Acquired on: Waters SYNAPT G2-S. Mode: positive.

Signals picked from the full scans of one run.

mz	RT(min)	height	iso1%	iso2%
458.462	8.61	8.9e2	-	-
103.019	8.61	6.3e2	-	-
595.307	8.61	4.7e2	-	-
471.080	8.61	4.1e2	-	-
279.132	8.62	4.1e2	-	-
337.094	8.62	4.0e2	-	-
237.060	8.63	3.6e2	-	-
161.042	8.63	7.4e2	-	-
455.106	8.65	8.7e2	-	-
445.082	8.65	4.3e2	-	-
980.244	8.65	5.0e2	-	-
265.044	8.65	4.2e2	-	-
1023.279	8.65	3.7e2	-	-
447.123	8.66	4.5e2	-	-
760.190	8.66	4.3e2	-	-
269.109	8.66	5.1e2	-	-
395.131	8.66	3.9e2	-	-
337.088	8.67	5.2e2	-	-
104.998	8.67	4.9e2	-	-
298.172	8.67	4.3e2	-	-
324.188	8.67	4.4e2	-	-
262.055	8.68	3.9e2	-	-
947.269	8.68	3.8e2	-	-
759.208	8.69	8.8e2	-	-
875.249	8.69	5.0e2	-	-
981.264	8.69	3.9e2	-	-
250.074	8.69	3.6e2	-	-
337.094	8.69	4.2e2	-	-
874.257	8.70	3.6e2	-	-
908.238	8.71	6.2e2	-	-
1055.271	8.71	3.9e2	-	-
158.994	8.71	4.1e2	-	-
313.031	8.72	4.2e2	-	-
948.264	8.74	4.4e2	-	-
220.082	8.74	6.1e2	-	-
251.017	8.75	4.3e2	-	-
761.194	8.75	3.9e2	33	-
336.094	8.76	8.8e2	-	-
447.119	8.79	5.1e2	-	-
263.100	8.81	8.7e2	-	-
220.084	8.83	5.2e2	-	-
341.211	8.83	4.0e2	-	-
298.172	8.83	3.7e2	-	-
471.081	8.83	3.7e2	-	-
262.056	8.83	3.8e2	-	-
219.009	8.83	3.6e2	-	-
906.242	8.84	8.4e2	-	-
265.043	8.84	5.4e2	-	-
337.090	8.85	6.1e2	-	-
250.073	8.85	5.1e2	-	-
1056.273	8.85	3.8e2	-	-
982.246	8.86	3.8e2	-	-
833.234	8.86	3.8e2	-	-
237.055	8.86	7.3e2	-	-
761.204	8.87	6.8e2	44	-
182.186	8.87	4.0e2	-	-
873.241	8.87	6.3e2	-	-
981.262	8.87	4.8e2	-	-
947.267	8.88	5.6e2	-	-
949.261	8.88	4.8e2	-	-
427.077	8.88	3.8e2	-	-
515.526	8.88	5.0e2	-	-
873.251	8.88	4.8e2	-	-
427.069	8.88	7.0e2	25	-
253.025	8.89	3.8e2	-	-
251.021	8.91	6.0e2	-	-
447.123	8.91	4.7e2	-	-
486.492	8.91	5.6e2	-	-
611.166	8.92	4.3e2	-	-
833.230	8.92	4.1e2	-	-
103.019	8.92	6.7e2	-	-
324.188	8.92	6.0e2	-	-
255.132	8.92	5.8e2	-	-
262.058	8.92	4.7e2	-	-
949.257	8.92	4.4e2	-	-
252.032	8.92	4.0e2	-	-
455.112	8.93	4.5e2	-	-
233.240	8.93	3.9e2	-	-
906.236	8.95	8.0e2	-	-
341.085	8.95	8.3e2	-	-
113.003	8.95	6.1e2	-	-
129.034	8.95	6.1e2	-	-
337.086	8.95	5.4e2	-	-
218.081	8.96	5.0e2	-	-
361.086	8.96	8.7e2	20	-
104.999	8.98	4.5e2	-	-
947.272	8.98	4.0e2	-	-
311.040	8.99	3.7e2	-	-
514.523	9.00	7.8e2	37	-
265.045	9.00	6.0e2	-	-
269.109	9.00	5.6e2	-	-
295.126	9.00	4.2e2	-	-
107.014	9.00	4.0e2	-	-
173.059	9.00	4.0e2	-	-
981.252	9.01	5.4e2	-	-
427.296	9.01	4.2e2	-	-
354.165	9.01	3.7e2	-	-
158.993	9.01	5.0e2	-	-
686.191	9.04	7.0e2	-	-
364.182	9.04	4.0e2	-	-
611.169	9.05	4.0e2	-	-
685.193	9.05	6.2e2	-	-
907.239	9.06	7.4e2	-	-
536.151	9.06	3.9e2	-	-
761.207	9.06	3.6e2	-	-
341.214	9.06	5.2e2	-	-
337.090	9.06	4.4e2	-	-
295.125	9.07	5.0e2	-	-
337.086	9.07	4.6e2	-	-
237.054	9.07	7.2e2	-	-
265.045	9.07	5.3e2	-	-
982.256	9.07	4.1e2	-	-
980.261	9.08	4.5e2	-	-
113.003	9.09	6.6e2	-	-
906.228	9.09	3.8e2	-	-
834.225	9.09	7.1e2	-	-
305.300	9.09	4.3e2	-	-
158.994	9.09	4.3e2	-	-
104.998	9.09	4.4e2	-	-
250.073	9.09	4.2e2	-	-
981.250	9.10	5.1e2	-	-
255.129	9.11	4.4e2	-	-
218.081	9.12	4.0e2	-	-
298.172	9.13	5.2e2	-	-
906.240	9.13	7.6e2	-	-
133.029	9.13	6.7e2	-	-
269.111	9.13	6.6e2	-	-
281.146	9.13	4.0e2	-	-
107.014	9.13	3.9e2	-	-
161.047	9.14	5.1e2	-	-
873.254	9.14	4.0e2	-	-
182.187	9.15	4.4e2	-	-
173.059	9.15	3.7e2	-	-
908.238	9.16	6.4e2	-	-
354.161	9.17	8.2e2	-	-
834.221	9.17	8.1e2	-	-
92.999	9.17	8.0e2	-	-
455.111	9.17	5.6e2	-	-
337.090	9.17	5.3e2	-	-
409.058	9.17	3.7e2	-	-
276.281	9.18	3.6e2	-	-
486.493	9.18	4.6e2	-	-
875.246	9.18	4.5e2	-	-
611.176	9.18	4.3e2	-	-
163.039	9.18	3.9e2	-	-
237.055	9.19	7.3e2	-	-
349.106	9.19	8.3e2	-	-
212.092	9.19	6.7e2	-	-
336.996	9.19	4.9e2	-	-
514.526	9.19	5.5e2	-	-
250.071	9.19	4.4e2	-	-
687.186	9.19	3.9e2	-	-
176.070	9.19	3.6e2	-	-
458.462	9.20	7.6e2	-	-
119.014	9.20	7.0e2	-	-
874.250	9.20	4.7e2	-	-
237.059	9.21	5.9e2	-	-
909.239	9.21	4.4e2	-	-
982.252	9.21	3.7e2	-	-
251.020	9.23	6.4e2	-	-
981.258	9.23	3.9e2	-	-
367.230	9.23	3.7e2	-	-
947.262	9.23	4.1e2	-	-
240.263	9.23	3.8e2	-	-
322.173	9.23	3.6e2	-	-
279.132	9.24	6.0e2	-	-
105.000	9.24	4.5e2	-	-
409.058	9.24	3.9e2	-	-
280.115	9.24	3.7e2	-	-
71.048	9.24	6.8e2	-	-
252.027	9.24	4.1e2	-	-
220.085	9.24	3.8e2	-	-
364.182	9.24	3.7e2	-	-
427.296	9.27	4.1e2	-	-
158.994	9.28	4.6e2	-	-
514.522	9.29	6.4e2	-	-
281.144	9.29	5.4e2	-	-
980.257	9.29	4.5e2	-	-
1055.273	9.29	3.8e2	-	-
455.114	9.29	3.8e2	-	-
124.022	9.30	3.8e2	-	-
610.170	9.30	7.9e2	-	-
982.257	9.30	4.1e2	-	-
201.072	9.31	4.7e2	-	-
214.248	9.31	3.9e2	-	-
161.049	9.31	4.0e2	-	-
384.254	9.31	4.3e2	-	-
281.146	9.31	3.9e2	-	-
219.009	9.32	4.2e2	-	-
908.228	9.33	4.6e2	-	-
250.070	9.34	3.7e2	-	-
337.089	9.34	6.3e2	18	-
298.173	9.34	5.2e2	-	-
455.107	9.34	5.7e2	-	-
139.999	9.35	7.2e2	-	-
835.214	9.35	4.9e2	-	-
427.298	9.36	5.3e2	-	-
384.256	9.36	4.0e2	-	-
361.086	9.36	5.2e2	-	-
873.243	9.36	4.9e2	-	-
982.249	9.37	4.0e2	-	-
873.253	9.37	5.0e2	-	-
447.122	9.37	4.8e2	-	-
92.999	9.38	6.9e2	-	-
948.264	9.38	4.2e2	-	-
982.259	9.38	4.1e2	-	-
104.999	9.38	3.7e2	-	-
411.098	9.39	7.8e2	-	-
458.464	9.39	4.5e2	-	-
981.253	9.40	5.0e2	-	-
251.019	9.40	6.1e2	-	-
949.261	9.40	4.1e2	-	-
252.033	9.41	3.6e2	-	-
237.059	9.41	5.5e2	-	-
265.047	9.41	3.9e2	-	-
427.299	9.43	3.7e2	-	-
486.492	9.43	4.5e2	-	-
536.154	9.43	3.6e2	-	-
279.131	9.44	7.4e2	-	-
361.087	9.44	5.1e2	-	-
284.325	9.44	4.2e2	-	-
219.011	9.44	4.1e2	-	-
833.212	9.46	4.4e2	-	-
220.084	9.46	3.7e2	-	-
250.074	9.47	6.5e2	-	-
262.056	9.47	4.9e2	-	-
759.213	9.52	6.0e2	-	-
980.260	9.53	4.9e2	-	-
832.230	9.54	6.6e2	-	-
337.089	9.54	6.3e2	-	-
447.121	9.54	5.3e2	-	-
874.249	9.54	4.6e2	-	-
835.218	9.54	3.8e2	-	-
317.080	9.55	4.2e2	-	-
251.019	9.55	4.1e2	-	-
686.183	9.55	7.3e2	-	-
906.239	9.55	7.1e2	-	-
298.174	9.55	4.3e2	-	-
129.034	9.56	7.9e2	-	-
982.252	9.56	4.2e2	-	-
834.211	9.56	4.1e2	-	-
947.261	9.56	5.4e2	-	-
427.076	9.56	4.4e2	-	-
686.187	9.57	8.2e2	-	-
237.055	9.57	8.0e2	-	-
759.199	9.57	7.6e2	-	-
611.170	9.57	5.1e2	-	-
515.522	9.58	4.0e2	35	-
907.236	9.58	7.5e2	-	-
948.265	9.58	4.3e2	-	-
349.107	9.59	7.2e2	-	-
71.048	9.59	5.4e2	-	-
610.171	9.60	6.4e2	-	-
833.221	9.60	8.4e2	-	-
81.069	9.60	4.2e2	-	-
906.226	9.60	4.1e2	-	-
136.007	9.60	3.7e2	-	-
514.522	9.61	7.3e2	-	-
313.033	9.61	4.2e2	-	-
906.241	9.63	6.2e2	-	-
163.039	9.63	4.2e2	-	-
687.186	9.63	4.4e2	-	-
536.154	9.63	4.2e2	-	-
761.213	9.65	3.8e2	-	-
361.085	9.66	6.1e2	-	-
514.528	9.66	3.9e2	-	-
136.009	9.66	3.8e2	-	-
835.220	9.66	3.7e2	-	-
334.331	9.66	5.6e2	-	-
907.243	9.67	6.0e2	-	-
336.999	9.67	4.4e2	-	-
220.084	9.67	4.2e2	-	-
427.071	9.69	7.6e2	-	-
101.003	9.69	4.5e2	-	-
1022.286	9.69	3.8e2	-	-
834.226	9.69	7.4e2	-	-
361.362	9.69	4.2e2	-	-
873.251	9.70	6.5e2	67	-
237.059	9.70	4.3e2	-	-
486.492	9.74	6.2e2	38	-
219.009	9.75	4.6e2	-	-
427.296	9.75	4.4e2	-	-
176.070	9.75	4.3e2	-	-
284.325	9.75	4.4e2	-	-
182.187	9.75	3.9e2	-	-
147.044	9.75	3.8e2	-	-
329.006	9.75	3.7e2	-	-
834.230	9.76	5.4e2	-	-
262.056	9.76	4.8e2	-	-
384.256	9.76	4.6e2	-	-
873.247	9.76	4.4e2	-	-
161.048	9.76	4.2e2	-	-
980.256	9.77	3.9e2	94	-
412.102	9.77	4.0e2	-	-
324.188	9.77	6.9e2	-	-
201.072	9.77	4.2e2	-	-
79.053	9.79	3.7e2	-	-
337.090	9.80	4.3e2	-	-
313.031	9.80	4.2e2	-	-
384.258	9.82	4.9e2	-	-
832.231	9.82	4.9e2	-	-
948.260	9.83	3.8e2	66	-
281.146	9.83	6.3e2	-	-
760.212	9.83	4.8e2	-	-
471.082	9.83	4.0e2	-	-
612.168	9.83	3.8e2	-	-
132.015	9.84	3.6e2	-	-
906.243	9.86	4.7e2	89	-
687.190	9.86	4.1e2	-	-
295.127	9.86	4.2e2	-	-
907.239	9.87	7.0e2	-	-
834.218	9.87	6.2e2	58	-
981.261	9.88	3.9e2	-	-
908.240	9.88	5.8e2	-	-
250.073	9.88	6.4e2	-	-
133.029	9.89	6.6e2	-	-
761.200	9.89	5.8e2	-	-
237.051	9.89	4.2e2	-	-
514.523	9.89	7.7e2	-	-
255.131	9.89	6.2e2	-	-
361.087	9.89	6.1e2	-	-
337.088	9.89	6.0e2	-	-
948.269	9.89	4.5e2	-	-
194.974	9.89	4.0e2	-	-
686.184	9.90	7.0e2	-	-
611.172	9.90	5.3e2	-	-
536.155	9.90	4.2e2	-	-
981.255	9.90	3.7e2	-	-
947.264	9.90	4.2e2	81	-
240.264	9.90	3.9e2	-	-
237.054	9.91	8.2e2	-	-
364.183	9.91	3.8e2	-	-
427.079	9.91	3.8e2	-	-
81.069	9.91	3.6e2	-	-
129.035	9.91	6.8e2	-	-
384.254	9.91	4.4e2	-	-
427.070	9.92	7.1e2	29	-
103.019	9.92	6.5e2	-	-
949.263	9.92	4.3e2	55	-
486.493	9.92	5.0e2	-	-
906.237	9.92	7.0e2	-	-
686.187	9.92	6.3e2	-	-
324.187	9.93	6.4e2	-	-
761.205	9.96	6.1e2	-	-
832.227	9.98	7.4e2	-	-
262.057	9.99	4.4e2	-	-
907.239	10.00	4.6e2	-	-
218.082	10.00	3.7e2	-	-
176.070	10.02	5.4e2	-	-
981.256	10.02	4.2e2	90	-
536.152	10.03	4.5e2	-	-
947.265	10.03	4.4e2	61	-
364.183	10.04	4.2e2	-	-
384.257	10.05	3.7e2	-	-
687.187	10.05	4.7e2	-	-
610.175	10.05	4.5e2	-	-
470.337	10.05	3.7e2	-	-
252.032	10.05	3.7e2	-	-
300.234	10.05	4.1e2	-	-
455.108	10.06	6.6e2	23	-
471.081	10.06	5.2e2	-	-
297.141	10.06	8.2e2	-	-
354.163	10.06	5.9e2	-	-
214.249	10.06	3.8e2	-	-
873.239	10.07	5.0e2	-	-
136.009	10.07	4.1e2	-	-
980.249	10.07	4.6e2	89	-
514.525	10.07	7.7e2	-	-
447.123	10.07	4.8e2	-	-
262.058	10.08	5.7e2	-	-
107.014	10.08	4.1e2	-	-
610.177	10.09	5.6e2	-	-
384.253	10.10	4.4e2	-	-
906.239	10.11	6.0e2	-	-
832.210	10.11	4.0e2	-	-
364.182	10.11	3.7e2	-	-
760.211	10.11	4.8e2	-	-
455.114	10.11	3.8e2	-	-
834.220	10.11	6.5e2	-	-
427.076	10.11	5.4e2	-	-
908.241	10.11	4.8e2	-	-
336.996	10.12	4.3e2	-	-
686.189	10.12	5.8e2	-	-
79.053	10.12	3.9e2	-	-
281.147	10.12	5.2e2	-	-
875.247	10.12	4.5e2	38	-
835.227	10.12	3.7e2	-	-
263.101	10.13	6.4e2	22	-
279.129	10.13	4.4e2	-	-
334.328	10.13	4.1e2	-	-
874.246	10.13	3.7e2	-	-
873.246	10.14	3.9e2	-	-
981.252	10.14	3.8e2	-	-
121.037	10.14	5.0e2	-	-
349.101	10.14	4.8e2	-	-
610.170	10.15	7.5e2	54	-
908.227	10.15	3.7e2	-	-
455.110	10.18	5.3e2	40	-
265.040	10.20	3.9e2	-	-
176.071	10.22	3.7e2	-	-
